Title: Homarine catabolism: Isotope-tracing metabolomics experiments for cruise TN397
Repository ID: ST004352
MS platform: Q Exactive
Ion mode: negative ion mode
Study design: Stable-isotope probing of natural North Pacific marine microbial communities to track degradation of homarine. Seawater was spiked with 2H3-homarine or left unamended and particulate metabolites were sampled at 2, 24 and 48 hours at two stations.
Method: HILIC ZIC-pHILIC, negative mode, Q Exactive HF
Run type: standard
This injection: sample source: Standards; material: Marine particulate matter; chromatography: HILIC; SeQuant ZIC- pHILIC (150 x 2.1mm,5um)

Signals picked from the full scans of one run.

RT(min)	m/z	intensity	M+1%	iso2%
0.55	61.0032	9.4e4	-	-
0.55	178.0729	4.6e4	-	-
0.55	164.0571	3.8e4	-	-
0.57	61.0270	8.9e4	-	-
0.57	137.0541	4.4e4	-	-
0.57	473.2833	4.0e4	-	-
0.58	176.0824	7.6e4	-	-
0.58	230.1049	4.3e4	-	-
0.60	157.0115	5.0e4	-	-
0.61	61.0098	4.9e4	-	-
0.63	88.0393	1.7e5	-	-
0.63	96.0444	4.7e4	-	-
0.64	61.0266	7.9e4	-	-
0.64	114.9352	6.0e4	-	-
0.64	243.1001	4.6e4	-	-
0.66	61.0042	5.5e4	-	-
0.69	215.0686	3.8e4	-	-
0.70	61.0174	5.3e5	-	-
0.70	122.0350	3.1e5	-	-
0.70	248.7664	6.2e4	-	-
0.72	117.0199	6.9e4	-	-
0.72	337.9067	4.4e4	-	-
0.76	103.0390	4.5e4	-	-
0.79	176.0574	4.5e4	-	-
0.82	80.0107	4.1e4	-	-
0.84	126.0300	5.1e4	-	-
0.84	110.0714	4.8e4	-	-
0.84	227.2019	4.1e4	-	-
0.86	100.0030	4.5e4	-	-
0.86	116.9334	4.4e4	-	-
0.87	283.2647	5.2e5	-	-
0.87	159.0305	4.8e4	-	-
0.87	206.0465	3.8e4	-	-
0.89	93.0194	5.7e4	-	-
0.89	239.1130	4.8e4	-	-
0.90	238.1279	5.9e4	-	-
0.92	122.0350	4.5e5	-	-
0.92	61.0268	8.3e4	-	-
0.92	187.0733	7.0e4	-	-
0.92	103.0291	5.9e4	-	-
0.92	178.0730	5.4e4	-	-
0.93	61.0026	1.5e5	-	-
0.93	95.9750	7.7e4	-	-
0.93	96.0193	4.0e4	-	-
0.95	82.9598	6.1e4	-	-
0.95	243.1000	5.3e4	-	-
0.95	158.0352	4.8e4	-	-
0.95	105.9825	4.5e4	-	-
0.96	248.7665	5.9e4	-	-
0.96	249.1780	4.9e4	-	-
0.96	211.9122	4.4e4	-	-
0.96	227.1798	4.0e4	-	-
0.98	114.9347	5.4e4	-	-
0.98	189.0891	5.0e4	-	-
0.99	93.0277	6.9e4	-	-
0.99	150.0301	6.8e4	-	-
0.99	199.1701	5.8e4	-	-
0.99	222.9700	4.4e4	-	-
0.99	61.0431	4.4e4	-	-
1.01	92.0495	1.0e5	-	-
1.01	176.0573	6.1e4	-	-
1.01	125.0711	5.8e4	-	-
1.01	99.0553	4.8e4	-	-
1.01	180.0775	4.3e4	-	-
1.02	95.0240	3.8e5	-	-
1.02	170.0467	4.9e4	-	-
1.04	82.0287	4.4e5	-	-
1.04	68.0243	6.9e4	-	-
1.04	61.0036	6.6e4	-	-
1.04	114.9351	6.0e4	-	-
1.04	201.0891	5.7e4	-	-
1.04	206.0466	5.4e4	-	-
1.04	157.0115	5.3e4	-	-
1.04	160.0702	4.6e4	-	-
1.04	99.0440	4.5e4	-	-
1.04	80.0243	4.3e4	-	-
1.05	116.9276	4.7e5	-	-
1.05	61.0357	9.4e4	-	-
1.07	61.0093	6.5e4	-	-
1.08	213.0893	1.2e5	-	-
1.08	158.0547	5.7e4	-	-
1.08	176.0936	5.0e4	-	-
1.08	224.0943	4.7e4	-	-
1.10	114.9350	5.5e4	-	-
1.10	193.0729	5.4e4	-	-
1.11	178.0617	5.8e4	-	-
1.13	164.0572	5.1e4	-	-
1.14	103.0390	6.4e4	-	-
1.14	227.1729	3.9e4	-	-
1.18	325.1850	4.4e4	-	-
1.19	61.0113	4.5e4	-	-
1.21	90.0087	5.1e5	-	-
1.21	144.0560	2.8e5	-	-
1.21	119.0605	2.3e5	-	-
1.21	196.0625	1.0e5	-	-
1.21	61.0269	9.0e4	-	-
1.21	143.0355	8.7e4	-	-
1.21	200.0574	8.5e4	-	-
1.21	237.0895	7.1e4	-	-
1.21	223.0734	6.6e4	-	-
1.21	218.1047	6.0e4	-	-
1.21	211.0736	5.9e4	-	-
1.21	164.0652	5.3e4	-	-
1.21	229.0845	4.8e4	-	-
1.21	255.1002	4.7e4	-	-
1.21	473.2833	4.4e4	-	-
1.22	76.9869	4.3e5	-	-
1.22	146.0545	7.2e4	-	-
1.22	114.9351	6.4e4	-	-
1.22	311.1693	5.0e4	-	-
1.22	96.0192	4.9e4	-	-
1.22	230.1048	4.6e4	-	-
1.22	252.1006	4.2e4	-	-
1.24	214.0807	9.9e4	-	-
1.24	201.0889	4.4e4	-	-
1.24	134.0463	4.0e4	-	-
1.25	61.0016	2.4e5	-	-
1.25	61.0359	1.1e5	-	-
1.28	126.0300	5.1e4	-	-
1.30	80.0107	4.2e4	-	-
1.31	239.0675	1.3e5	-	-
1.31	157.0115	4.9e4	-	-
1.31	103.0390	4.6e4	-	-
1.33	199.1700	7.3e4	-	-
1.33	178.0617	4.7e4	-	-
1.34	110.0713	5.3e4	-	-
1.36	61.0175	3.0e5	-	-
1.36	122.0544	5.1e4	-	-
1.39	61.0266	7.5e4	-	-
1.40	158.0352	4.6e4	-	-
1.40	115.0027	3.8e4	-	-
1.42	211.0736	5.5e4	-	-
1.42	473.2839	3.8e4	-	-
1.43	128.0345	5.7e4	-	-
1.43	117.0911	4.7e4	-	-
1.43	129.0297	4.2e4	-	-
1.45	224.0941	4.2e4	-	-
1.45	228.0698	4.1e4	-	-
1.47	146.0716	2.8e5	-	-
1.47	84.0192	2.3e5	-	-
1.47	171.1385	1.4e5	-	-
1.47	80.0243	9.6e4	-	-
1.47	119.0354	7.5e4	-	-
1.47	179.0570	6.5e4	-	-
1.47	176.0574	5.5e4	-	-
1.47	85.0032	5.3e4	-	-
1.47	139.0617	5.2e4	-	-
1.47	137.0711	4.9e4	-	-
1.47	108.0445	4.2e4	-	-
1.47	200.0575	4.1e4	-	-
1.47	223.0738	4.1e4	-	-
1.47	149.0543	4.1e4	-	-
1.47	273.0768	3.9e4	-	-
1.48	61.0020	2.5e5	-	-
1.48	68.0242	7.3e4	-	-
1.48	112.0394	7.1e4	-	-
1.48	239.0599	6.7e4	-	-
1.48	193.0728	6.6e4	-	-
1.50	151.0506	6.3e4	-	-
1.50	159.0305	5.5e4	-	-
1.50	172.0704	5.1e4	-	-
1.50	215.1048	4.8e4	-	-
1.50	197.0831	4.5e4	-	-
1.50	132.0388	4.5e4	-	-
1.51	93.0196	5.5e4	-	-
1.51	157.0115	4.7e4	-	-
1.57	102.0550	1.7e5	-	-
1.57	112.0506	9.6e4	-	-
1.57	205.0729	4.5e4	-	-
1.59	61.0049	8.5e4	-	-
1.59	87.0189	7.4e4	-	-
1.59	187.0733	7.0e4	-	-
1.59	201.0891	6.4e4	-	-
1.59	97.0033	5.0e4	-	-
1.59	116.0344	4.4e4	-	-
1.59	115.0059	3.9e4	-	-
1.60	61.0023	2.0e5	-	-
1.60	176.0825	7.6e4	-	-
1.60	137.0711	6.7e4	-	-
1.60	108.0447	5.0e4	-	-
1.60	131.0435	4.9e4	-	-
1.62	149.0089	8.1e4	-	-
1.62	166.0399	7.9e4	-	-
1.62	61.0054	5.1e4	-	-
1.63	61.0270	1.2e5	-	-
1.63	114.9353	8.2e4	-	-
1.63	61.0087	7.0e4	-	-
1.63	91.0390	6.5e4	-	-
1.63	82.0481	4.8e4	-	-
1.65	93.0447	8.2e4	-	-
1.65	134.0463	5.1e4	-	-
1.65	107.0128	4.9e4	-	-
1.65	239.1133	4.7e4	-	-
1.66	153.0186	4.0e5	-	-
1.66	221.1547	5.4e4	-	-
1.68	151.0392	4.7e4	-	-
1.69	61.0359	1.0e5	-	-
1.69	105.9826	5.8e4	-	-
1.69	99.0553	5.3e4	-	-
1.71	129.0912	5.2e5	-	-
1.74	147.0839	2.5e5	-	-
1.74	336.3280	6.7e4	-	-
1.75	213.0733	7.7e4	-	-
1.75	230.1048	6.6e4	-	-
1.75	191.0571	6.0e4	-	-
1.75	158.0547	4.4e4	-	-
1.79	76.9869	4.2e5	-	-
1.79	131.0435	6.2e4	-	-
1.79	83.0434	5.4e4	-	-
1.79	154.0615	4.8e4	-	-
1.80	202.9597	2.4e5	-	-
1.80	174.9854	1.3e5	-	-
1.80	517.2854	9.5e4	-	-
1.80	117.0184	7.4e4	-	-
1.80	725.3722	4.8e4	-	-
1.82	117.0199	8.8e4	-	-
1.82	159.0306	8.2e4	-	-
1.82	137.0541	4.9e4	-	-
1.82	164.0653	4.7e4	-	-
1.83	237.0895	5.2e4	-	-
1.85	96.0557	3.6e5	-	-
1.85	84.0273	1.4e5	-	-
1.85	134.8938	1.0e5	-	-
1.85	80.0243	7.9e4	-	-
1.85	92.0131	6.0e4	-	-
1.85	180.0774	5.9e4	-	-
1.85	536.2674	5.5e4	-	-
1.86	119.0480	3.8e4	-	-
1.88	110.0714	6.9e4	-	-
1.89	93.0335	3.3e5	-	-
1.96	111.0554	5.2e5	-	-
1.96	76.0029	1.2e5	-	-
1.96	154.0614	4.9e4	-	-
1.97	76.9869	4.6e5	-	-
1.97	104.0244	1.6e5	-	-
1.97	61.9982	1.3e5	-	-
1.97	80.0243	6.1e4	-	-
1.97	137.0712	6.1e4	-	-
1.97	227.2018	5.2e4	-	-
1.97	108.0445	4.7e4	-	-
1.97	172.0703	4.4e4	-	-
1.99	171.0116	1.3e5	-	-
1.99	154.0867	1.1e5	-	-
1.99	143.0355	7.2e4	-	-
1.99	61.0365	6.7e4	-	-
1.99	96.0193	5.5e4	-	-
1.99	115.0139	5.3e4	-	-
1.99	125.0460	5.2e4	-	-
1.99	122.0544	4.6e4	-	-
2.00	114.9350	6.7e4	-	-
2.00	238.1278	5.5e4	-	-
2.02	144.0560	2.9e5	-	-
2.02	146.0545	8.0e4	-	-
2.02	176.0936	6.4e4	-	-
2.02	211.0736	6.2e4	-	-
2.02	157.0116	5.5e4	-	-
2.02	134.0460	5.3e4	-	-
2.02	129.0298	5.1e4	-	-
2.02	164.0653	4.8e4	-	-
2.02	224.0942	4.2e4	-	-
2.03	107.0370	1.6e5	-	-
2.03	123.0667	1.5e5	-	-
2.03	214.0802	9.6e4	-	-
2.05	108.0323	4.3e4	-	-
2.06	61.0017	3.2e5	-	-
2.06	239.1402	7.3e4	-	-
2.06	99.0553	5.8e4	-	-
2.09	61.0175	2.9e5	-	-
2.09	82.9598	7.1e4	-	-
2.09	214.1097	4.2e4	-	-
2.11	187.0734	8.7e4	-	-
2.11	107.0604	4.6e4	-	-
2.12	135.0443	1.5e5	-	-
2.12	218.1047	5.2e4	-	-
2.12	151.0393	4.1e4	-	-
2.14	115.0139	3.8e4	-	-
2.17	134.0463	5.9e4	-	-
2.18	149.0002	4.9e4	-	-
2.20	213.0893	1.3e5	-	-
2.20	71.0127	6.5e4	-	-
2.20	114.9352	6.4e4	-	-
2.20	237.0895	6.3e4	-	-
2.20	158.0546	5.4e4	-	-
2.20	103.0291	4.7e4	-	-
2.20	221.1547	4.6e4	-	-
2.20	215.1048	3.9e4	-	-
2.21	61.0176	3.4e5	-	-
2.21	93.0003	2.5e5	-	-
2.21	74.9896	2.3e5	-	-
2.21	92.0206	1.8e5	-	-
2.21	93.0179	1.2e5	-	-
2.21	213.0736	8.5e4	-	-
2.21	116.0343	5.7e4	-	-
2.21	164.0653	4.3e4	-	-
2.23	237.1245	4.7e5	-	-
2.23	241.0732	8.1e4	-	-
2.23	239.1128	4.7e4	-	-
2.24	152.9966	3.9e5	-	-
2.24	146.9652	6.0e4	-	-
2.26	202.0725	2.6e5	-	-
2.26	157.0116	6.4e4	-	-
2.26	78.9177	5.2e4	-	-
2.26	103.0390	4.1e4	-	-
2.29	128.0345	6.3e4	-	-
2.31	108.0193	5.0e5	-	-
2.31	175.0620	4.7e5	-	-
2.31	135.0668	4.6e5	-	-
2.31	149.0461	3.5e5	-	-
2.31	177.0777	3.4e5	-	-
2.31	93.0083	3.3e5	-	-
2.31	189.0778	3.1e5	-	-
2.31	84.0192	3.0e5	-	-
2.31	156.0295	2.8e5	-	-
2.31	160.0622	2.7e5	-	-
2.31	161.0462	2.5e5	-	-
2.31	119.0242	2.4e5	-	-
2.31	104.0243	2.4e5	-	-
2.31	94.0400	2.3e5	-	-
2.31	148.0621	2.2e5	-	-
2.31	179.0570	2.2e5	-	-
2.31	94.0036	2.2e5	-	-
2.31	152.0459	2.1e5	-	-
2.31	133.0399	2.1e5	-	-
2.31	90.9702	2.0e5	-	-
2.31	173.0463	2.0e5	-	-
2.31	117.0200	1.9e5	-	-
2.31	187.0621	1.9e5	-	-
2.31	151.0618	1.9e5	-	-
2.31	225.0892	1.9e5	-	-
2.31	190.0730	1.9e5	-	-
2.31	200.0939	1.9e5	-	-
2.31	123.0667	1.9e5	-	-
2.31	203.0936	1.8e5	-	-
2.31	127.0504	1.8e5	-	-
2.31	174.0781	1.8e5	-	-
2.31	133.0591	1.8e5	-	-
2.31	96.9590	1.8e5	-	-
2.31	112.0395	1.6e5	-	-
2.31	216.0890	1.6e5	-	-
2.31	165.0776	1.6e5	-	-
2.31	184.0624	1.6e5	-	-
2.31	146.0352	1.6e5	-	-
2.31	126.0664	1.6e5	-	-
2.31	191.0933	1.5e5	-	-
2.31	120.0193	1.4e5	-	-
2.31	150.0301	1.3e5	-	-
2.31	188.0936	1.3e5	-	-
2.31	112.0507	1.3e5	-	-
2.31	126.0300	1.3e5	-	-
2.31	151.0505	1.3e5	-	-
2.31	191.0571	1.2e5	-	-
2.31	178.0617	1.1e5	-	-
2.31	146.0545	1.1e5	-	-
2.31	99.0553	1.0e5	-	-
2.31	125.0711	9.7e4	-	-
2.31	176.0824	9.3e4	-	-
2.31	131.0435	9.2e4	-	-
2.31	147.0557	8.4e4	-	-
2.31	201.0891	8.2e4	-	-
2.31	159.0306	7.9e4	-	-
2.31	227.1051	7.8e4	-	-
2.31	230.1048	7.4e4	-	-
2.31	141.0661	7.3e4	-	-
2.31	243.0999	7.1e4	-	-
2.31	149.0541	6.7e4	-	-
2.31	95.9750	6.7e4	-	-
2.31	110.0714	6.3e4	-	-
2.31	199.0622	5.5e4	-	-
2.31	227.1487	5.1e4	-	-
2.31	112.0587	4.3e4	-	-
2.32	100.0758	1.7e5	-	-
2.32	74.9927	1.1e5	-	-
2.32	112.0142	7.6e4	-	-
2.32	117.0547	7.1e4	-	-
2.34	158.0353	5.5e4	-	-
2.35	61.0358	1.2e5	-	-
2.37	85.0284	3.5e5	-	-
2.37	114.0551	5.6e4	-	-
2.37	129.0549	5.5e4	-	-
2.38	102.0550	1.9e5	-	-
2.38	61.0266	8.7e4	-	-
2.40	213.0736	8.5e4	-	-
2.40	129.0297	4.2e4	-	-
2.41	124.0146	4.3e5	-	-
2.41	112.9846	2.5e5	-	-
2.41	61.0050	9.2e4	-	-
2.41	109.0285	6.5e4	-	-
2.41	85.0032	5.4e4	-	-
2.41	157.0116	5.1e4	-	-
2.43	214.0798	1.0e5	-	-
2.43	200.0575	5.3e4	-	-
2.43	177.0411	4.6e4	-	-
2.44	79.9562	4.4e5	-	-
2.46	124.0106	1.1e5	-	-
2.46	227.1454	3.8e4	-	-
2.47	125.0155	9.9e4	-	-
2.47	218.1049	4.5e4	-	-
2.50	117.0197	6.6e4	-	-
2.50	197.0831	4.9e4	-	-
2.52	334.1007	1.0e5	-	-
